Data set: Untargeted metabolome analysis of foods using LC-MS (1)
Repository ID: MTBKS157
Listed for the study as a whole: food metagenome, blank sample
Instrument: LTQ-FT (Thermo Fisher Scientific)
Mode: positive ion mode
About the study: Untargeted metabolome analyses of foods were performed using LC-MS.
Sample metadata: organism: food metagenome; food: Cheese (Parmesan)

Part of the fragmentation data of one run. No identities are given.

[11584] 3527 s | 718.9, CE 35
710.3 [67];
708.2 [34];
707.4 [34];
704.5 [17];
696.8 [56];
693.9 [18];
674.7 [51];
662.6 [19];
661.0 [19];
660.4 [20];
653.7 [100];
652.8 [31];
644.7 [31];
639.8 [39];
638.9 [38];
627.9 [16];
626.4 [20];
473.4 [46]

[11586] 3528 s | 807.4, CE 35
747.5 [5];
692.2 [94];
663.9 [8];
545.3 [11];
523.4 [56];
448.2 [16];
360.2 [100];
245.1 [13]

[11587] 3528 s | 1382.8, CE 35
1367.3 [14];
1361.9 [55];
1349.9 [16];
1347.6 [18];
1345.8 [30];
1338.7 [27];
1321.8 [100];
1309.0 [45];
1268.8 [13];
1213.5 [37];
1179.1 [12];
1097.3 [19];
1021.6 [14];
898.9 [11];
804.3 [38];
760.1 [32];
672.5 [20];
567.0 [22]

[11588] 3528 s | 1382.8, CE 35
1357.3 [63];
1341.3 [48];
1338.3 [100];
1336.0 [40];
1292.1 [81];
1276.8 [38];
1245.1 [41];
1233.7 [39];
1209.3 [62];
1066.6 [70];
1005.8 [24];
920.1 [56];
892.6 [29];
819.6 [47];
784.0 [24];
729.1 [24];
473.3 [36];
423.0 [30]

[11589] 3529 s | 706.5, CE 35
696.4 [5];
695.1 [9];
688.0 [6];
684.3 [5];
671.3 [4];
644.7 [4];
640.5 [29];
631.4 [10];
572.4 [12];
544.2 [7];
474.3 [10];
473.3 [100]

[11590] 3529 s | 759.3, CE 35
749.4 [24];
748.1 [44];
747.1 [100];
746.2 [22];
741.8 [24];
740.1 [50];
739.1 [21];
728.7 [21];
726.9 [34];
716.7 [12];
713.6 [18];
697.8 [13];
694.8 [12];
664.4 [24];
649.7 [19];
620.4 [13];
587.6 [18];
582.6 [13]

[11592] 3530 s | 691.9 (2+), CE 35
910.4 [100];
892.5 [43];
867.6 [9];
811.4 [6];
673.8 [5];
626.3 [21];
617.4 [9];
572.4 [9];
516.3 [5];
473.4 [92]

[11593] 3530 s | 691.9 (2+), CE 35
910.4 [100];
892.5 [39];
867.5 [9];
811.3 [13];
673.8 [7];
626.3 [27];
617.3 [8];
572.4 [8];
516.3 [7];
473.3 [96]

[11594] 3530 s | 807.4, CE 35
692.3 [81];
664.1 [12];
622.3 [6];
545.2 [17];
523.3 [56];
448.1 [18];
408.3 [6];
360.2 [100];
245.0 [12]

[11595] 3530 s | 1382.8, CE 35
1364.8 [100];
1339.0 [28];
1310.1 [11];
1266.6 [43];
1140.9 [16];
1083.6 [10];
889.3 [24];
739.6 [27];
711.7 [24];
665.3 [44];
593.1 [13];
450.6 [20]

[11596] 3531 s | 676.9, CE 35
661.4 [4];
658.9 [7];
611.1 [21];
602.3 [6];
599.5 [8];
588.4 [7];
572.3 [19];
486.2 [6];
473.4 [100]

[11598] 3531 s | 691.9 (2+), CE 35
910.4 [100];
892.5 [41];
867.6 [8];
811.2 [12];
673.8 [6];
626.3 [25];
617.3 [13];
572.3 [11];
516.2 [6];
473.4 [92]

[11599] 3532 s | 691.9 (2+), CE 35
911.3 [6];
910.4 [100];
892.5 [37];
867.5 [8];
811.4 [11];
793.4 [5];
673.9 [5];
626.3 [26];
617.4 [10];
572.4 [7];
516.3 [7];
473.3 [96]

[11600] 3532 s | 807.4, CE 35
692.2 [79];
664.4 [10];
622.3 [7];
545.1 [11];
523.3 [51];
448.1 [16];
360.3 [100];
245.0 [14]

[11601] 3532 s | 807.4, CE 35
693.3 [19];
692.2 [98];
664.1 [12];
622.3 [8];
545.3 [9];
524.4 [10];
523.3 [57];
448.1 [20];
361.3 [12];
360.2 [100];
245.0 [14]

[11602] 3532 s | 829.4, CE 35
733.4 [44];
732.5 [100];
714.5 [7];
687.6 [10];
686.5 [14];
585.5 [7];
545.4 [4]

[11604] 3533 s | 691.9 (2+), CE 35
910.4 [100];
892.5 [46];
867.6 [10];
811.3 [13];
793.3 [5];
673.8 [7];
626.3 [23];
617.3 [13];
572.5 [9];
516.3 [8];
473.3 [99]

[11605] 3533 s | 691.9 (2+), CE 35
910.4 [96];
892.5 [37];
867.5 [9];
811.3 [12];
674.0 [8];
626.3 [29];
617.4 [11];
572.5 [10];
516.3 [7];
473.3 [100]

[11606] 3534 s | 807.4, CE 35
693.3 [9];
692.2 [81];
664.1 [11];
622.2 [6];
545.3 [8];
524.4 [7];
523.4 [47];
448.1 [12];
361.3 [9];
360.2 [100];
245.2 [14]

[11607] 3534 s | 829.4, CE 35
733.5 [15];
732.5 [100];
714.4 [7];
686.5 [16];
585.5 [7];
545.4 [5]

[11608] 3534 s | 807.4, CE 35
795.0 [10];
793.4 [8];
694.2 [26];
693.2 [100];
692.3 [20];
665.4 [14];
623.4 [17];
546.4 [19];
545.2 [10];
525.4 [12];
524.3 [30];
523.4 [22];
449.3 [13];
448.3 [11];
362.2 [20];
361.3 [76];
360.2 [97];
245.0 [13]

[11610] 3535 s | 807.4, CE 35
693.2 [5];
692.2 [80];
664.1 [7];
622.2 [5];
545.2 [13];
523.3 [53];
448.2 [11];
360.2 [100];
245.0 [16]

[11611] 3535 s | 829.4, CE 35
733.5 [17];
732.4 [100];
714.5 [7];
687.5 [4];
686.5 [23];
585.5 [5];
545.5 [5]

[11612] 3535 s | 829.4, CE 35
733.5 [47];
732.4 [100];
714.4 [5];
687.5 [9];
686.5 [16];
585.4 [6];
545.4 [5]

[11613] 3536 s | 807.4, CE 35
787.3 [37];
759.3 [24];
722.4 [13];
709.5 [18];
700.6 [10];
694.4 [32];
693.4 [93];
692.2 [13];
665.2 [12];
546.2 [11];
524.4 [42];
523.4 [17];
449.2 [27];
448.2 [12];
362.3 [20];
361.4 [60];
360.3 [100];
245.2 [15]

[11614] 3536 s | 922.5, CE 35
914.2 [70];
911.5 [100];
907.1 [58];
904.9 [40];
903.3 [52];
894.5 [74];
884.1 [72];
882.3 [72];
880.0 [50];
879.0 [75];
864.2 [31];
857.1 [37];
847.3 [32];
828.9 [82];
808.5 [35];
790.1 [25];
777.2 [28];
678.2 [48]

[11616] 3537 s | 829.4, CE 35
733.5 [14];
732.5 [100];
714.4 [6];
686.5 [17];
585.5 [6];
545.4 [5]

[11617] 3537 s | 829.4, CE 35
733.5 [40];
732.5 [100];
714.4 [7];
687.5 [8];
686.5 [17];
585.3 [7];
545.4 [4]

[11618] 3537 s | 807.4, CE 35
789.5 [22];
781.8 [10];
744.5 [7];
710.5 [13];
694.3 [100];
693.3 [63];
666.2 [14];
609.4 [7];
547.3 [11];
525.5 [55];
524.4 [41];
523.3 [26];
447.8 [20];
409.0 [12];
362.2 [35];
361.2 [68];
360.2 [62];
246.0 [39]

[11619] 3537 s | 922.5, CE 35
914.2 [64];
905.6 [26];
904.8 [37];
894.7 [100];
893.7 [65];
878.4 [25];
876.4 [31];
856.0 [60];
840.8 [80];
834.0 [36];
826.2 [58];
822.8 [47];
809.7 [49];
790.9 [56];
718.2 [55];
710.2 [56];
701.6 [46];
688.8 [28]

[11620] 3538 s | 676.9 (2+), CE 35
880.5 [100];
867.5 [5];
862.6 [28];
802.3 [4];
781.3 [7];
725.5 [13];
658.8 [6];
611.2 [24];
602.2 [10];
599.4 [10];
572.4 [8];
486.3 [5];
473.4 [80]

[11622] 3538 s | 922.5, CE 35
909.2 [100];
906.8 [19];
904.2 [28];
897.0 [31];
895.6 [60];
893.6 [14];
891.2 [96];
888.7 [9];
884.1 [22];
858.3 [15];
823.2 [24];
808.6 [13];
768.6 [22];
754.0 [16];
726.7 [11];
706.7 [11];
572.7 [12];
432.7 [41]

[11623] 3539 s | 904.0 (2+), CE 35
1777.9 [4];
1382.3 [5];
1355.7 [6];
1316.7 [43];
1072.6 [58];
1052.8 [10];
1001.6 [100];
974.7 [5];
960.3 [5];
887.8 [8];
876.6 [11];
875.6 [6];
874.5 [7];
858.4 [8];
821.5 [11];
806.4 [59];
735.4 [52];
491.3 [7]

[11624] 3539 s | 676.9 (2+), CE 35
989.1 [8];
880.4 [100];
867.6 [9];
862.5 [45];
807.5 [9];
781.3 [7];
742.6 [12];
710.7 [8];
666.3 [6];
658.6 [10];
611.1 [23];
605.4 [6];
602.3 [7];
599.4 [7];
572.4 [9];
486.4 [12];
473.3 [84];
455.5 [8]

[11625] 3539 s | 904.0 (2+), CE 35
1694.5 [100];
1316.7 [53];
1281.0 [24];
1240.2 [20];
1072.7 [73];
1045.4 [37];
1020.9 [42];
1006.7 [44];
1002.8 [46];
1001.6 [44];
988.7 [62];
893.0 [30];
875.6 [27];
874.8 [30];
856.8 [35];
826.5 [22];
821.4 [84];
735.5 [24]

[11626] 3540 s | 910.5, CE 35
890.6 [13];
889.8 [82];
889.1 [26];
884.3 [73];
876.0 [13];
870.9 [32];
853.2 [19];
815.3 [100];
814.1 [14];
811.8 [15];
805.9 [21];
801.5 [21];
774.9 [16];
725.4 [12];
624.3 [21];
537.2 [12];
488.4 [12];
414.3 [14]

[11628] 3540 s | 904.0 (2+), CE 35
1789.0 [22];
1769.6 [62];
1072.8 [100];
1060.2 [24];
1052.3 [21];
1033.3 [21];
1019.3 [26];
1001.6 [49];
956.7 [28];
925.6 [83];
890.8 [24];
875.5 [45];
874.6 [24];
862.6 [40];
860.6 [23];
821.5 [20];
806.7 [24];
735.5 [35]

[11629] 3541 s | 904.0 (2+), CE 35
1797.3 [14];
1578.7 [14];
1317.0 [13];
1072.8 [43];
1040.8 [37];
1024.2 [19];
1011.6 [24];
1001.7 [45];
964.2 [31];
963.4 [33];
876.7 [18];
876.0 [23];
875.3 [19];
846.2 [21];
806.4 [64];
795.5 [16];
791.7 [39];
790.5 [100]

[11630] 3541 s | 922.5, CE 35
915.2 [18];
914.5 [100];
905.7 [40];
902.1 [27];
892.8 [27];
880.6 [12];
863.7 [65];
832.6 [21];
820.7 [23];
818.5 [27];
791.3 [63];
783.2 [14];
777.5 [16];
748.3 [15];
727.3 [16];
680.7 [16];
670.7 [18];
580.2 [15]

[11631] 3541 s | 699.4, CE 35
681.5 [5];
582.2 [100];
554.2 [8];
469.1 [12];
441.3 [8]

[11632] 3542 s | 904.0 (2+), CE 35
1317.8 [59];
1316.8 [16];
1073.6 [87];
1072.7 [64];
1019.3 [15];
1002.6 [88];
1001.6 [100];
1000.6 [11];
983.1 [13];
961.9 [8];
821.7 [43];
807.5 [68];
806.5 [56];
791.7 [13];
755.4 [8];
736.4 [37];
735.4 [79];
492.4 [11]

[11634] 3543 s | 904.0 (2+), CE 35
1542.9 [4];
1355.6 [5];
1316.8 [35];
1072.7 [88];
1002.8 [4];
1001.6 [100];
885.9 [4];
875.7 [6];
874.7 [7];
821.5 [9];
806.4 [63];
791.6 [17];
790.5 [13];
735.4 [55];
641.4 [4];
491.3 [8]

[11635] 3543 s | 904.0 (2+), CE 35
1578.6 [8];
1111.3 [10];
1072.4 [12];
1019.0 [6];
1011.7 [14];
1001.4 [10];
928.2 [9];
876.8 [7];
875.7 [21];
874.6 [9];
817.2 [5];
806.9 [8];
791.6 [16];
790.5 [100];
773.8 [8];
744.7 [12];
735.5 [18];
618.5 [7]

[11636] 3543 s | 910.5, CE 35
896.1 [30];
894.7 [89];
892.8 [46];
874.1 [80];
871.7 [65];
866.9 [40];
862.5 [39];
854.0 [97];
839.1 [87];
829.8 [100];
813.5 [21];
792.8 [28];
781.2 [25];
772.6 [48];
751.9 [34];
616.0 [93];
492.3 [34];
399.1 [23]

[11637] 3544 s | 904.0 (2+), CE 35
1543.9 [9];
1317.7 [54];
1316.7 [27];
1073.7 [86];
1072.6 [63];
1014.7 [8];
1002.6 [100];
1001.7 [93];
994.8 [8];
822.0 [32];
807.5 [48];
806.4 [57];
792.7 [9];
791.7 [22];
755.6 [9];
736.3 [37];
735.4 [59];
491.2 [21]

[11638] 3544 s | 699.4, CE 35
681.3 [6];
582.2 [100];
554.2 [10];
469.2 [12];
441.4 [7]

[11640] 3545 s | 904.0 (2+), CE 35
1797.5 [14];
1317.8 [52];
1316.8 [13];
1073.7 [77];
1072.6 [61];
1054.0 [13];
1035.6 [11];
1002.7 [100];
1001.7 [68];
887.0 [10];
821.8 [17];
807.5 [39];
806.5 [67];
791.6 [23];
791.0 [10];
736.5 [43];
735.4 [45];
491.3 [21]

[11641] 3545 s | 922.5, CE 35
914.3 [100];
901.2 [13];
896.6 [31];
882.6 [61];
874.0 [24];
864.7 [21];
850.9 [20];
840.8 [9];
837.9 [15];
810.1 [19];
782.7 [12];
768.7 [14];
764.2 [9];
733.0 [12];
727.6 [16];
704.8 [12];
620.0 [11];
310.1 [19]

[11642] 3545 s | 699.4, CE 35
681.3 [5];
582.2 [100];
554.3 [7];
469.3 [8];
441.4 [9]

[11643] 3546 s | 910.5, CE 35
901.9 [8];
887.0 [12];
884.9 [11];
882.7 [55];
878.7 [8];
870.0 [100];
861.9 [83];
837.6 [76];
805.8 [53];
789.5 [19];
780.5 [28];
763.9 [82];
728.1 [36];
667.6 [21];
648.2 [17];
486.6 [12];
417.4 [28]

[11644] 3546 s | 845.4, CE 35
817.6 [6];
801.4 [5];
783.5 [6];
749.4 [18];
748.4 [100];
730.6 [8];
729.8 [6];
702.4 [8];
686.4 [11];
660.5 [4];
601.4 [4];
561.5 [6];
398.3 [4]

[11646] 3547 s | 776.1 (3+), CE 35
1999.5 [75];
1992.3 [33];
1986.3 [42];
1985.7 [59];
1979.1 [12];
1977.6 [100];
1975.0 [36];
1972.5 [27];
1965.5 [24];
1964.4 [87];
1960.2 [11];
1954.5 [16];
1952.3 [36];
1922.1 [50];
1869.0 [14];
1035.7 [31];
1028.0 [21];
737.2 [14]

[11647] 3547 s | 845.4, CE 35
801.4 [5];
783.5 [5];
773.5 [4];
749.5 [18];
748.4 [100];
730.7 [6];
729.8 [5];
702.4 [15];
686.4 [8];
561.3 [5]

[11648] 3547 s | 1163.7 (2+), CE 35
1993.7 [96];
1993.0 [37];
1989.4 [69];
1986.1 [38];
1983.8 [36];
1978.4 [45];
1968.2 [37];
1963.9 [55];
1961.2 [35];
1953.0 [27];
1945.0 [100];
1940.2 [70];
1885.9 [26];
1264.9 [31];
1151.9 [26];
1062.4 [34];
1048.4 [44];
866.5 [33]

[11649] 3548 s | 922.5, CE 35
915.1 [100];
914.0 [95];
906.9 [46];
905.9 [85];
901.3 [43];
893.6 [57];
849.7 [90];
843.0 [51];
840.7 [56];
826.9 [83];
818.0 [57];
810.6 [76];
802.1 [45];
792.1 [67];
791.1 [76];
726.3 [96];
678.1 [84];
578.3 [53]

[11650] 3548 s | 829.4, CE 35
734.5 [25];
733.5 [100];
732.6 [23];
715.4 [7];
687.5 [16];
686.7 [5];
586.5 [4];
546.4 [4]

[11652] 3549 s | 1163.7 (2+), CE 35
1999.7 [20];
1996.5 [80];
1995.0 [37];
1992.6 [28];
1988.2 [100];
1979.2 [71];
1976.0 [32];
1972.9 [27];
1970.0 [90];
1966.1 [84];
1960.2 [26];
1956.5 [20];
1917.2 [43];
1904.3 [17];
1848.9 [26];
1461.0 [19];
1151.9 [24];
1048.4 [17]

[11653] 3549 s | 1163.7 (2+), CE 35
1997.6 [28];
1996.8 [23];
1993.3 [45];
1985.8 [13];
1974.5 [25];
1969.8 [19];
1967.1 [9];
1962.4 [10];
1950.8 [100];
1946.9 [27];
1944.2 [12];
1886.7 [17];
1237.4 [10];
1175.6 [10];
1105.6 [18];
1049.1 [18];
969.1 [14];
866.5 [14]

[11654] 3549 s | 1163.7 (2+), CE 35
1998.2 [5];
1996.4 [17];
1987.5 [7];
1984.6 [44];
1982.9 [6];
1972.9 [6];
1968.8 [16];
1952.3 [13];
1931.1 [9];
1924.4 [25];
1920.2 [28];
1914.4 [100];
1866.0 [4];
1716.9 [4];
1136.3 [5]

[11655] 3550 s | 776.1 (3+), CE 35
1999.5 [10];
1997.4 [31];
1995.9 [37];
1990.7 [12];
1987.9 [10];
1985.4 [68];
1978.8 [22];
1975.1 [86];
1972.5 [19];
1959.1 [100];
1936.2 [36];
1891.8 [9];
1035.9 [15];
1028.3 [21];
941.0 [10];
832.4 [9];
810.8 [10];
737.0 [9]

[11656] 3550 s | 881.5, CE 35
859.1 [22];
853.8 [18];
823.3 [15];
808.1 [23];
782.9 [27];
768.7 [17];
734.6 [53];
733.5 [31];
716.4 [13];
715.3 [30];
688.4 [35];
569.6 [21];
568.8 [54];
480.6 [20];
473.2 [100];
453.4 [19];
452.1 [29];
412.2 [43]

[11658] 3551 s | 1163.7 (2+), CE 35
1999.0 [9];
1998.2 [33];
1995.4 [100];
1994.5 [42];
1988.9 [81];
1984.5 [55];
1983.6 [10];
1971.9 [10];
1966.4 [21];
1963.2 [10];
1942.6 [13];
1934.5 [11];
1910.6 [22];
1886.0 [7];
1151.9 [12];
1048.7 [7];
898.6 [9];
866.5 [7]

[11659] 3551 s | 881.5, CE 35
854.1 [12];
750.3 [12];
572.4 [19];
473.4 [100];
342.2 [9]

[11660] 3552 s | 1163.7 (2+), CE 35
1997.2 [58];
1994.9 [53];
1992.3 [66];
1991.5 [71];
1987.2 [56];
1986.6 [99];
1983.6 [47];
1981.9 [91];
1962.6 [55];
1957.6 [89];
1943.8 [71];
1935.0 [57];
1920.1 [54];
1914.5 [100];
1897.0 [50];
1826.0 [75];
1425.4 [47];
1139.7 [45]

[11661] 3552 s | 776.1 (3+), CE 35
1999.3 [16];
1996.3 [11];
1994.3 [15];
1990.0 [19];
1988.9 [10];
1986.9 [19];
1980.9 [8];
1979.8 [8];
1975.7 [8];
1972.4 [10];
1969.2 [100];
1964.3 [34];
1962.8 [14];
1946.9 [8];
1933.5 [50];
1873.4 [22];
1048.5 [12];
737.2 [27]

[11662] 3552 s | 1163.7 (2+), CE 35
1999.6 [14];
1998.3 [18];
1996.9 [13];
1995.9 [45];
1995.1 [25];
1992.0 [40];
1983.7 [40];
1981.8 [12];
1953.5 [7];
1951.3 [9];
1943.1 [100];
1940.7 [10];
1935.7 [6];
1917.6 [27];
1885.7 [7];
1859.2 [7];
1586.0 [6];
1048.8 [8]

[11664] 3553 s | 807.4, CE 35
789.6 [5];
692.3 [77];
691.7 [6];
664.1 [13];
622.3 [7];
545.2 [12];
523.3 [43];
448.1 [15];
360.2 [100];
245.1 [19]

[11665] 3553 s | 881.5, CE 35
863.4 [9];
750.3 [25];
572.3 [19];
473.4 [100];
342.2 [4]

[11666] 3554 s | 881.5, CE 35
869.6 [11];
862.9 [27];
860.4 [22];
859.7 [31];
857.9 [19];
854.6 [17];
848.1 [14];
843.3 [28];
821.2 [17];
811.6 [19];
810.5 [54];
803.2 [23];
760.0 [19];
739.3 [12];
572.3 [14];
474.3 [18];
473.3 [100];
405.9 [20]

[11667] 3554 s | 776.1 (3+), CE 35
1999.2 [100];
1996.5 [14];
1993.6 [54];
1990.9 [15];
1985.1 [18];
1984.0 [25];
1980.4 [13];
1975.4 [16];
1962.4 [11];
1960.5 [31];
1952.5 [18];
1945.2 [25];
1920.3 [33];
1903.4 [58];
1887.4 [11];
853.6 [17];
830.9 [15];
694.1 [11]

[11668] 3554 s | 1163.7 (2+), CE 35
1997.6 [55];
1977.1 [30];
1972.2 [25];
1969.6 [40];
1957.8 [100];
1956.6 [40];
1929.1 [21];
1909.3 [19];
1895.1 [84];
1881.6 [16];
1462.1 [22];
1265.0 [28];
1232.3 [16];
1151.8 [31];
1105.1 [26];
1048.9 [53];
898.6 [24];
866.3 [18]

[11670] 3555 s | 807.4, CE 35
789.2 [7];
692.3 [100];
664.2 [12];
622.1 [5];
545.2 [12];
523.3 [40];
448.2 [15];
360.2 [87];
245.1 [10]

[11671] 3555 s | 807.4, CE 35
780.7 [4];
764.5 [5];
759.2 [5];
693.3 [31];
692.3 [60];
664.3 [8];
545.3 [4];
524.3 [17];
523.2 [46];
448.3 [16];
361.2 [23];
360.2 [100];
245.1 [22]

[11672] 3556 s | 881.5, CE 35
865.2 [4];
864.4 [9];
862.9 [11];
854.8 [15];
843.5 [5];
836.8 [6];
833.1 [6];
810.7 [16];
810.0 [5];
805.0 [16];
751.3 [22];
750.3 [19];
573.4 [14];
572.3 [20];
474.3 [66];
473.3 [100];
470.5 [4];
342.3 [7]
